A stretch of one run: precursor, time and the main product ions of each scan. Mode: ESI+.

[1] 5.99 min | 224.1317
224.1314:100 200.9758:3 165.0572:43 159.9718:6 155.9769:4 121.0667:22 119.0509:10 113.9653:7 95.0505:4 93.0713:67 91.0556:16 79.0554:22 60.0820:10 58.0663:12

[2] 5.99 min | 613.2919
516.3069:19 498.2956:43 480.2847:58 462.2738:100 337.2572:38 319.2467:21 227.1464:14 209.1357:18 208.0667:15 199.1511:14 159.1192:11 157.1035:12 145.1034:10 126.0239:65

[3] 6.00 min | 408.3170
373.2787:67 355.2680:100 354.2558:17 213.1666:14 159.1193:17 147.1189:16 145.1032:16 133.1032:14 119.0873:21 107.0871:22 105.0716:20 95.0869:16 93.0712:17 81.0711:18

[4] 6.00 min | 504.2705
424.3121:47 406.3016:7 389.2751:9 371.2630:100 353.2526:38 335.2422:12 185.1354:7 159.1192:13 145.1039:6 133.1031:7 119.0871:11 107.0870:6 93.0712:8 81.0713:8

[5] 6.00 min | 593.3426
468.2557:8 344.1772:5 343.1700:5 303.1746:54 180.1045:100 164.0730:6 138.0934:6 136.0778:5 124.0776:21 120.0825:4

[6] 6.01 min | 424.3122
424.3114:14 389.2739:9 371.2630:100 353.2521:35 335.2412:10 211.1512:5 197.1355:5 185.1353:4 159.1192:8 157.1036:6 145.1034:7 119.0872:6 95.0869:5 93.0712:4

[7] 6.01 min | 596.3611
305.1897:5 304.1779:14 303.1746:22 181.1079:24 180.1046:100 138.0933:5 124.0775:14 120.0824:4

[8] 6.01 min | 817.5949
373.2786:100 355.2679:46 247.1726:9 213.1668:8 161.1348:9 159.1192:12 147.1190:13 145.1033:12 133.1032:12 119.0873:14 107.0871:17 105.0714:11 93.0713:8 81.0711:8

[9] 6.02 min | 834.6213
426.3272:12 391.2892:8 373.2787:100 355.2679:41 247.1727:7 213.1667:6 161.1348:7 159.1192:8 147.1190:10 145.1033:7 133.1032:8 119.0873:8 107.0871:9 105.0714:7

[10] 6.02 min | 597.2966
482.3014:16 464.2895:100 339.2721:8 305.1813:8 304.1782:18 303.1745:13 215.1824:9 201.1667:12 181.1080:36 180.1046:67 133.1030:8 126.0238:37 107.0869:8 95.0868:8

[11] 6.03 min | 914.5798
426.3258:7 408.3162:25 391.2896:12 373.2788:100 355.2679:99 213.1668:9 159.1192:9 147.1192:6 145.1035:8 133.1031:7 119.0874:7 107.0870:8 105.0717:7 81.0711:8

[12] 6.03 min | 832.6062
426.3263:19 424.3113:65 407.2845:19 389.2729:31 373.2787:93 371.2629:100 355.2686:32 353.2520:68 335.2416:12 159.1191:18 147.1189:17 145.1035:14 119.0873:12 107.0870:15

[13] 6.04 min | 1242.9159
817.5920:7 426.3273:19 391.2895:8 373.2788:100 355.2680:50 247.1727:9 213.1669:8 161.1349:7 159.1192:9 147.1190:10 145.1035:7 133.1031:8 119.0874:8 107.0872:10

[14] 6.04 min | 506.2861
373.2787:87 355.2680:100 213.1666:12 199.1509:8 185.1351:8 159.1192:10 145.1034:12 133.1032:9 119.0873:12 107.0872:12 105.0715:12 95.0869:11 93.0712:8 81.0711:11

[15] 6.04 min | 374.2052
356.2713:100 355.2679:71 249.1883:51 147.1190:34 133.1031:33 121.1030:36 119.0874:54 107.0871:56 105.0714:45 95.0869:40 93.0712:41 91.0555:32 81.0711:41 79.0554:34

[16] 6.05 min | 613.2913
516.3062:19 498.2952:47 480.2845:59 462.2739:100 337.2570:37 319.2466:19 227.1463:15 213.1672:10 209.1356:19 208.0667:12 199.1509:11 159.1191:12 145.1033:9 126.0238:62

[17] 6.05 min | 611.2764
531.3189:22 514.2907:61 496.2798:27 478.2691:100 460.2573:39 353.2530:16 335.2416:64 317.2314:17 235.1518:16 227.1460:21 208.0673:22 199.1510:12 157.1037:14 126.0238:81

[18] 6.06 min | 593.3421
468.2561:6 344.1771:5 343.1697:4 303.1747:54 180.1045:100 164.0731:5 138.0934:7 136.0778:4 124.0776:23 120.0827:4

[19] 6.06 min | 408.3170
373.2789:55 355.2679:100 213.1667:11 199.1506:9 159.1192:12 147.1193:9 145.1031:12 133.1032:9 119.0873:13 107.0870:14 105.0714:17 95.0869:12 93.0713:8 81.0710:14

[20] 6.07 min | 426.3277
373.2787:73 355.2679:100 213.1668:8 199.1508:6 161.1350:6 159.1193:10 147.1189:8 145.1033:13 133.1032:10 119.0874:11 107.0871:11 105.0715:11 95.0870:7 81.0710:8

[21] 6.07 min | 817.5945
373.2786:100 355.2679:98 213.1667:11 199.1510:9 159.1191:11 147.1190:9 145.1033:11 133.1032:9 119.0873:11 107.0871:13 105.0714:10 95.0869:9 93.0712:7 81.0711:8

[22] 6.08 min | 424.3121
424.3127:11 389.2740:27 371.2631:100 353.2522:52 335.2418:13 159.1191:10 157.1038:10 145.1033:9 119.0873:10 107.0870:10 105.0714:9 95.0870:10 93.0712:10 81.0710:9

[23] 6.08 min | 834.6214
426.3272:25 391.2897:8 373.2787:81 355.2680:100 245.1569:6 213.1667:9 159.1191:8 147.1188:7 145.1033:8 133.1033:6 119.0872:8 107.0871:7 105.0715:6 81.0710:7

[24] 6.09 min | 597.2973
482.3006:17 464.2896:100 339.2726:9 305.1907:10 215.1827:7 201.1674:11 181.1080:20 180.1046:88 147.1190:8 135.1187:7 126.0239:41 107.0871:9 95.0871:7 81.0711:7

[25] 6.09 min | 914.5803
426.3299:10 408.3162:20 391.2901:12 373.2788:96 355.2682:100 213.1668:9 199.1518:7 159.1192:10 145.1032:9 133.1028:8 119.0875:8 107.0872:8 95.0872:8 81.0711:8

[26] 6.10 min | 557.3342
557.3336:100 335.2276:9 144.1040:6 130.0880:8 122.0287:6 121.1030:6 107.0869:7 95.0868:7 93.0713:11 85.0297:95 81.0710:8 79.0554:9 67.0554:6 60.0819:10

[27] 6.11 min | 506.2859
373.2787:80 355.2679:100 213.1667:11 199.1514:6 159.1190:10 147.1190:7 145.1034:10 133.1032:10 119.0872:11 107.0870:11 105.0715:12 95.0869:10 93.0714:7 81.0711:10

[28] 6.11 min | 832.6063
426.3307:29 424.3132:42 407.2832:22 389.2737:52 373.2785:100 371.2630:85 355.2678:96 353.2522:61 185.1351:15 159.1193:17 147.1188:16 145.1037:26 119.0872:19 107.0872:18

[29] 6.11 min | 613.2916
516.3058:18 498.2953:45 480.2846:56 462.2739:100 337.2569:36 319.2465:20 227.1464:17 213.1669:12 209.1356:20 208.0670:14 199.1508:11 159.1191:13 126.0238:67 107.0872:11

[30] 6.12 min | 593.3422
468.2561:7 344.1772:6 343.1703:5 303.1747:57 180.1046:100 164.0732:5 138.0935:7 136.0778:5 124.0776:22 120.0825:4

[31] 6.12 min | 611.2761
531.3173:18 514.2909:66 496.2793:30 478.2691:100 460.2574:49 353.2527:17 335.2416:54 317.2307:17 235.1517:12 227.1465:17 209.1361:13 208.0670:22 157.1036:13 126.0239:79

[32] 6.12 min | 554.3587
554.3555:9 536.3533:5 429.3418:7 404.2892:5 205.1257:5 191.1095:21 189.1299:7 175.1149:9 151.0777:100 126.0239:42 123.0823:10 95.0870:10 81.0711:6 69.0709:7

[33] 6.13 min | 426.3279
373.2788:84 355.2681:100 337.2574:7 213.1669:9 159.1195:11 147.1190:11 145.1034:11 133.1033:10 119.0875:11 107.0871:13 105.0714:9 95.0870:8 93.0713:7 81.0712:7

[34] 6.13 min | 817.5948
373.2788:100 355.2681:80 213.1669:9 199.1510:7 159.1193:11 147.1191:11 145.1033:10 133.1033:10 119.0873:11 107.0872:12 105.0715:10 95.0869:8 93.0713:7 81.0711:8

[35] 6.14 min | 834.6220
426.3273:26 391.2901:9 373.2788:100 355.2680:88 337.2580:7 213.1669:10 159.1191:9 147.1189:9 145.1033:9 133.1032:7 119.0874:8 107.0871:10 105.0715:8 95.0870:7

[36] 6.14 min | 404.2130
387.1854:4 267.1265:5 147.0674:6 129.0565:5 121.0666:41 111.0457:4 105.0715:100 93.0713:19 85.0297:4 83.0504:4 69.0346:15

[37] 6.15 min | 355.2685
355.2680:100 213.1671:11 199.1507:8 159.1190:15 147.1189:10 145.1033:14 133.1031:11 131.0876:9 119.0873:13 107.0872:13 105.0714:17 95.0868:11 93.0713:13 81.0711:13

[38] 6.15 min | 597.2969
482.3005:17 464.2899:100 339.2730:9 215.1825:10 208.0671:7 201.1665:12 180.1048:22 147.1190:8 133.1031:7 126.0239:38 121.1029:8 119.0871:8 107.0871:10 81.0712:10

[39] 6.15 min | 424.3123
424.3106:12 389.2742:31 371.2631:100 353.2525:53 335.2414:16 185.1351:7 159.1190:9 157.1035:8 145.1033:9 119.0874:8 107.0871:10 95.0868:9 93.0713:8 81.0711:7

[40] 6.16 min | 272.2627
254.2515:100 236.2406:7 224.2407:12 95.0870:6 93.0713:4 83.0868:6 82.0663:5 81.0711:8 79.0554:5 69.0710:9 67.0553:9 57.0709:6 56.0506:13 55.0553:11

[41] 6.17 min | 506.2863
373.2788:92 355.2683:100 213.1666:9 199.1518:7 159.1190:13 147.1189:8 145.1033:9 133.1031:8 119.0872:12 107.0872:16 105.0717:11 95.0870:12 93.0713:8 81.0711:13

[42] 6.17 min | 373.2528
373.2519:59 357.2199:24 355.2679:100 161.1348:12 159.1191:21 147.1190:17 145.1033:20 133.1033:15 119.0873:25 107.0871:23 105.0715:20 95.0870:17 93.0713:18 81.0711:19

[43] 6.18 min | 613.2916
516.3060:20 498.2954:45 480.2845:60 462.2737:100 337.2568:34 319.2466:19 227.1467:16 213.1666:11 209.1358:19 208.0670:12 199.1508:12 159.1192:13 157.1037:13 126.0239:63

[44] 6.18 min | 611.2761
531.3179:18 514.2911:61 496.2794:33 478.2690:100 460.2579:41 353.2521:14 335.2415:60 317.2304:19 235.1516:16 227.1466:16 209.1358:13 208.0669:22 157.1037:13 126.0239:82

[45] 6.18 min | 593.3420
593.3397:4 468.2547:8 344.1767:6 343.1698:7 303.1746:58 180.1045:100 164.0730:6 138.0934:7 136.0776:6 124.0775:20 120.0825:5

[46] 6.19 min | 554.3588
554.3552:8 536.3474:4 429.3411:10 411.3312:4 205.1255:4 191.1094:22 189.1303:7 175.1145:8 151.0776:100 126.0238:41 123.0824:10 95.0869:8 81.0711:5 69.0709:5

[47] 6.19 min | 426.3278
373.2787:87 355.2679:100 213.1670:12 161.1351:9 159.1193:11 147.1189:12 145.1033:13 133.1032:11 119.0874:14 107.0871:13 105.0715:13 95.0869:8 93.0713:8 81.0710:10

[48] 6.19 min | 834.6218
426.3274:24 391.2897:8 373.2788:100 355.2680:90 213.1667:10 199.1513:8 161.1348:8 159.1193:10 147.1189:8 145.1033:12 133.1032:8 119.0874:9 107.0870:9 105.0714:9

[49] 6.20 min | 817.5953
373.2788:100 355.2682:99 247.1737:8 213.1666:10 159.1192:14 147.1194:9 145.1034:11 133.1034:9 121.1031:8 119.0873:11 107.0871:13 105.0715:12 95.0868:10 81.0712:8

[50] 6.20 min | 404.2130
387.1856:4 267.1270:5 147.0673:6 129.0567:5 121.0666:41 105.0715:100 93.0713:17 91.0557:3 85.0297:4 83.0504:5 69.0346:15

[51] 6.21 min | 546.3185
466.3591:54 448.3489:7 413.3106:100 395.2999:38 159.1193:10 157.1038:6 145.1034:12 133.1032:7 119.0873:6 109.1027:5 107.0871:7 97.1026:8 95.0869:8 81.0711:8

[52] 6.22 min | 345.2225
345.2220:100 285.2002:66 284.2049:22 220.1445:5 219.0794:11 206.0722:9 199.0890:8 185.0734:9 184.0787:14 172.0421:6 170.0626:6 161.0732:10 147.0574:22 146.0622:27

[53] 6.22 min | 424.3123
424.3131:9 389.2736:27 371.2631:100 353.2524:57 335.2417:16 159.1190:8 157.1036:9 145.1033:8 133.1036:9 107.0872:9 105.0715:11 95.0869:10 93.0713:9 81.0711:9

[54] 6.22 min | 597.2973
482.2996:18 464.2894:100 339.2720:9 215.1822:8 208.0666:9 201.1670:11 180.1049:11 133.1033:9 126.0238:45 119.0872:7 107.0872:8 105.0714:8 95.0869:10 81.0709:10

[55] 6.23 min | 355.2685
355.2679:100 213.1670:14 159.1192:18 147.1189:12 145.1035:16 133.1033:13 131.0876:11 119.0875:15 107.0872:19 105.0715:25 95.0869:14 93.0714:14 91.0554:12 81.0711:17

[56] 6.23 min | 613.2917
516.3067:19 498.2953:43 480.2847:53 462.2736:100 337.2570:32 319.2466:17 227.1467:13 209.1355:17 208.0668:12 199.1511:11 159.1191:11 157.1035:10 126.0238:62 119.0872:10

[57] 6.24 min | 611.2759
531.3169:19 514.2905:76 496.2783:27 478.2688:100 460.2568:43 353.2510:16 335.2418:61 317.2306:19 235.1510:16 227.1463:18 208.0667:23 183.1197:14 157.1035:14 126.0238:79

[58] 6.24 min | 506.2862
373.2786:85 355.2679:100 213.1675:9 199.1510:9 159.1190:9 147.1190:6 145.1038:9 133.1030:10 121.1029:7 119.0872:12 107.0870:10 105.0716:11 95.0869:10 81.0711:12

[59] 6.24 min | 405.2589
405.2594:58 349.1956:54 347.1805:7 332.1693:13 319.1491:15 188.0964:15 147.0675:7 122.0701:16 121.0667:39 106.0748:42 105.0715:100 93.0713:21 83.0503:6 69.0345:15

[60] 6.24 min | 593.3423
468.2556:10 344.1776:7 343.1700:6 303.1747:57 180.1046:100 164.0728:6 138.0933:7 136.0775:5 124.0776:21 120.0823:4

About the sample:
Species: Mus musculus
Instrument: Q Exactive
Dataset: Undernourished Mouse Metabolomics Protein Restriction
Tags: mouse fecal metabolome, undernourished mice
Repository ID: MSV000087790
